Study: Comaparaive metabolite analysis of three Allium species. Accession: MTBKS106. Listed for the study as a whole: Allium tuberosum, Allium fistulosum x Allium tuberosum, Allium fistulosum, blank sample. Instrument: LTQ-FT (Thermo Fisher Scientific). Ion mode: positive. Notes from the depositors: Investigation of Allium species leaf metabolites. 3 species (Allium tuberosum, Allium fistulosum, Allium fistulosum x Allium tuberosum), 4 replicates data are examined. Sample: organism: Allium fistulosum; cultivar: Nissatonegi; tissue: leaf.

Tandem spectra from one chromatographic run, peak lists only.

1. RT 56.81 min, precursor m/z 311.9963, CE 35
major at m/z 246.052	269.899	284.009.
moderate at m/z 203.948	248.065.
minor at m/z 177.089	179.037	182.053	206.061	208.096	209.150	210.083	211.126	227.102	242.018	245.181	247.132	249.154	283.283.

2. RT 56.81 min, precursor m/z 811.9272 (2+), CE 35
major at m/z 680.184	736.776	737.478.
moderate at m/z 681.062	722.802	788.403	789.017	1165.539.
minor at m/z 308.218	421.231	456.227	538.254	666.224	667.062	672.073	683.316	723.565	728.208	738.527	780.304	793.818	794.550	802.165	994.457	995.434	996.518	1065.440	1066.477	1067.474	1164.592	1166.551	1167.544	1221.579	1222.464	1223.645	1224.554.

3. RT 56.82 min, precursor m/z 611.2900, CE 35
major at m/z 397.341	398.284	449.241.
moderate at m/z 399.269	448.229	450.210	578.298.
minor at m/z 174.143	195.065	196.124	224.168	236.156	237.144	365.288	366.248	367.223	368.205	369.227	381.254	435.344	436.247	437.269	438.232	579.295	592.348	593.217.

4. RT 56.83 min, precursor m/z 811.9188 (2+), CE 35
major at m/z 736.951.
moderate at m/z 680.459	788.595.
minor at m/z 308.136	666.254	667.071	681.478	722.817	723.557	728.165	737.965	789.584	793.767	801.851	802.546	995.448	1065.538	1066.517	1164.674	1165.524	1166.590	1222.493	1223.572.

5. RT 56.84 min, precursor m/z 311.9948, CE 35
major at m/z 246.088	284.020.
moderate at m/z 203.980	247.072	248.061	270.108.
minor at m/z 176.955	179.101	206.002	208.218	209.212	210.166	211.195	242.077	244.050	245.215	249.169	283.017.

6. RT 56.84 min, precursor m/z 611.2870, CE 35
major at m/z 398.232	449.212.
moderate at m/z 397.214	399.324	448.166	450.261	578.220.
minor at m/z 195.069	196.147	236.121	237.196	337.258	365.354	366.286	367.232	368.203	369.208	381.263	414.389	435.258	436.174	437.183	579.320	592.293	593.227.

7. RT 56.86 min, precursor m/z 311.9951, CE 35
major at m/z 246.058	269.874	283.970.
moderate at m/z 203.950	248.046.
minor at m/z 176.954	178.980	206.075	208.134	209.019	210.078	211.157	242.042	245.124	247.075	249.083	282.209	283.177.

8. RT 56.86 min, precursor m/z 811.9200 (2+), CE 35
major at m/z 680.281	736.817.
moderate at m/z 681.144	723.089	737.516	788.523	1165.559.
minor at m/z 308.178	666.265	667.034	722.436	727.831	728.541	738.422	789.550	793.712	794.664	802.282	994.427	995.465	1065.652	1066.503	1067.580	1164.581	1166.601	1221.596	1222.599	1223.648.

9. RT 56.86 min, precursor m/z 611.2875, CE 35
major at m/z 398.279	449.209.
moderate at m/z 397.368	399.249	448.200	450.268	578.292.
minor at m/z 174.132	195.086	196.124	236.154	237.121	337.188	365.275	366.233	367.140	368.160	369.173	435.321	436.290	437.212	438.257	577.639	579.278	592.365	593.294.

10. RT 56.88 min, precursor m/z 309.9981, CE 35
major at m/z 246.044	281.982.
moderate at m/z 204.079	244.107	267.897.
minor at m/z 175.014	177.028	180.182	202.101	208.025	209.056	210.183	211.140	239.969	245.161	247.055.

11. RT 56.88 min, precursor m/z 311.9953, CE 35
major at m/z 246.041	269.979	283.928.
moderate at m/z 204.079	248.108.
minor at m/z 177.031	179.075	182.163	205.980	208.111	209.088	210.152	211.169	227.094	247.078	249.099	268.993.

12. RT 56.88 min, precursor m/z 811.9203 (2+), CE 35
major at m/z 680.685	736.824.
moderate at m/z 679.993	723.058	737.536	788.548	1165.637.
minor at m/z 308.168	666.249	667.086	671.625	723.969	728.207	738.457	789.443	793.741	794.467	801.840	802.592	994.405	995.474	1065.454	1066.538	1067.554	1164.719	1166.642	1221.573	1222.600	1223.647.

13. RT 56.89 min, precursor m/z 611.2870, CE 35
major at m/z 398.323	448.252	449.266.
moderate at m/z 397.287	399.254	450.252	578.262.
minor at m/z 174.123	195.084	196.168	224.251	236.228	237.145	337.268	365.220	366.308	367.288	368.305	369.312	435.200	436.307	437.288	438.328	561.334	579.279	592.288	593.245.

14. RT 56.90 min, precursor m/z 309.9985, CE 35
major at m/z 246.041	281.966.
moderate at m/z 204.060	244.056	267.883.
minor at m/z 175.092	176.976	180.117	201.997	208.086	209.060	210.155	211.204	224.986	245.007	247.116.

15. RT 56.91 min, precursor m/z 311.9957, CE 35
major at m/z 246.082	269.967	283.988.
moderate at m/z 203.908	248.056.
minor at m/z 177.008	178.984	182.102	206.063	208.188	209.161	210.161	211.103	226.908	241.875	244.992	247.084	249.160	283.128.

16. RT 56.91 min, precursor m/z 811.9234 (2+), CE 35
major at m/z 736.812.
moderate at m/z 680.278	681.058	737.505	788.582	1165.498.
minor at m/z 308.158	666.325	667.125	722.516	723.130	727.822	728.610	789.485	793.312	794.051	802.181	994.544	995.519	1065.470	1066.491	1067.510	1164.566	1166.552	1221.634	1222.615	1223.534.

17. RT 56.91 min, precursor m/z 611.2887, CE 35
major at m/z 398.255	449.272.
moderate at m/z 397.280	399.250	448.258	450.235	578.266.
minor at m/z 195.107	196.198	224.200	236.196	237.275	337.283	365.234	366.246	367.232	368.225	369.238	435.177	436.252	437.189	438.254	579.276	592.381	593.321.

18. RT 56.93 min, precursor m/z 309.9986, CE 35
major at m/z 246.068	282.083.
moderate at m/z 204.010	244.065	268.042.
minor at m/z 175.055	177.005	202.034	208.078	209.199	210.265	211.199	225.052	240.023	245.154	247.104.

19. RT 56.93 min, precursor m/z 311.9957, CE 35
major at m/z 245.995	284.034.
moderate at m/z 204.029	248.105	269.907.
minor at m/z 176.964	179.126	205.968	208.139	209.140	210.161	211.110	226.907	242.089	247.075	249.064	283.009.

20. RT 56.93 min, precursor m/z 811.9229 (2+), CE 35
major at m/z 736.947.
moderate at m/z 680.270	788.579.
minor at m/z 665.990	666.597	681.077	722.885	723.581	727.842	728.519	738.056	793.727	794.493	802.221	994.443	995.488	1065.500	1066.478	1164.656	1165.573	1166.581	1221.712	1222.670	1223.614.

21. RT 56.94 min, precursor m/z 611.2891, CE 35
major at m/z 398.276	449.264.
moderate at m/z 397.278	448.207	450.226	578.274.
minor at m/z 195.093	196.181	236.238	237.189	365.207	366.325	367.173	368.311	369.227	399.295	414.303	436.213	437.281	438.227	579.323	592.407	593.221.

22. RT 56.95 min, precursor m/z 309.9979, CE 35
major at m/z 246.052	268.031	281.964.
moderate at m/z 204.004	244.037.
minor at m/z 177.019	180.083	202.043	208.032	209.076	211.195	225.067	239.969	245.201	247.120.

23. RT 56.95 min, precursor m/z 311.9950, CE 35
major at m/z 246.115	284.011.
moderate at m/z 204.094	248.059	270.027.
minor at m/z 176.940	179.071	206.088	208.094	209.059	210.043	211.205	241.998	245.239	247.098	249.076	269.192	283.165.

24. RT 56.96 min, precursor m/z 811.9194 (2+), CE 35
major at m/z 736.854.
moderate at m/z 680.282	681.047	737.648	788.305	1165.474.
minor at m/z 439.101	666.213	667.049	722.997	727.674	728.321	789.005	793.655	794.608	802.025	802.685	995.473	1065.540	1066.480	1067.498	1164.495	1166.519	1221.650	1222.671	1223.582.

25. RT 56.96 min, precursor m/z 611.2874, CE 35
major at m/z 398.283	449.214.
moderate at m/z 195.115	397.247	399.285	448.210	450.235	578.304.
minor at m/z 174.170	196.154	236.144	237.184	337.208	365.224	366.152	367.308	368.210	369.222	435.194	436.203	437.173	438.197	577.663	579.324	592.277	593.221.

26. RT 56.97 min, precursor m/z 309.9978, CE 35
major at m/z 246.096	281.934.
moderate at m/z 244.135	268.008.
minor at m/z 175.015	177.081	180.148	201.971	204.080	208.039	209.089	210.051	211.145	239.929	245.292	247.048.

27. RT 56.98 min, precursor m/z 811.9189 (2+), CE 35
major at m/z 736.966.
moderate at m/z 680.299	681.015.
minor at m/z 666.257	666.967	722.833	723.618	728.148	738.017	788.336	789.056	793.737	794.529	802.359	995.517	1065.494	1066.488	1164.565	1165.528	1166.573	1221.662	1222.547	1223.571.

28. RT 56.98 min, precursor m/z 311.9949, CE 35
major at m/z 246.137	270.022	283.988.
moderate at m/z 204.026	248.082.
minor at m/z 177.046	178.992	206.070	208.089	209.140	210.072	211.147	227.140	242.016	245.207	247.078	249.118	269.068	283.134.

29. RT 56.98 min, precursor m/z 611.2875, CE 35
major at m/z 398.241	449.191.
moderate at m/z 397.209	399.205	448.209	450.275	578.235.
minor at m/z 174.086	195.066	196.127	223.999	236.097	237.286	337.224	338.330	365.214	366.211	367.180	368.140	369.160	435.505	436.311	437.172	438.242	577.474	579.352	592.268	593.273.

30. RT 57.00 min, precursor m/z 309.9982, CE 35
major at m/z 246.002	281.939.
moderate at m/z 203.972	244.026	268.027.
minor at m/z 175.107	177.027	180.057	202.062	208.147	209.054	210.026	211.085	224.935	239.997	247.061.

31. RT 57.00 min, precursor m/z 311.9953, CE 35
major at m/z 246.048	270.008	284.039.
moderate at m/z 204.079	248.053.
minor at m/z 177.080	205.984	208.035	209.092	210.095	211.182	227.009	242.054	247.046	249.070.

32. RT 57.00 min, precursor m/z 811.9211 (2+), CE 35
major at m/z 736.795.
moderate at m/z 680.609	737.508	788.534	1165.594.
minor at m/z 308.267	456.236	666.242	667.029	679.972	681.457	722.506	723.132	727.749	728.510	789.521	793.312	794.026	802.182	994.476	995.413	1065.479	1066.459	1067.450	1164.605	1166.583	1221.618	1222.626	1223.662.

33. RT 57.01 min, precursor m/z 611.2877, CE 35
major at m/z 398.292	449.212.
moderate at m/z 397.279	399.265	448.199	450.315	578.189.
minor at m/z 174.158	195.051	196.064	224.184	236.072	237.201	336.260	337.321	365.247	366.290	367.235	368.234	369.200	435.128	436.203	437.158	579.300	592.345	593.356.
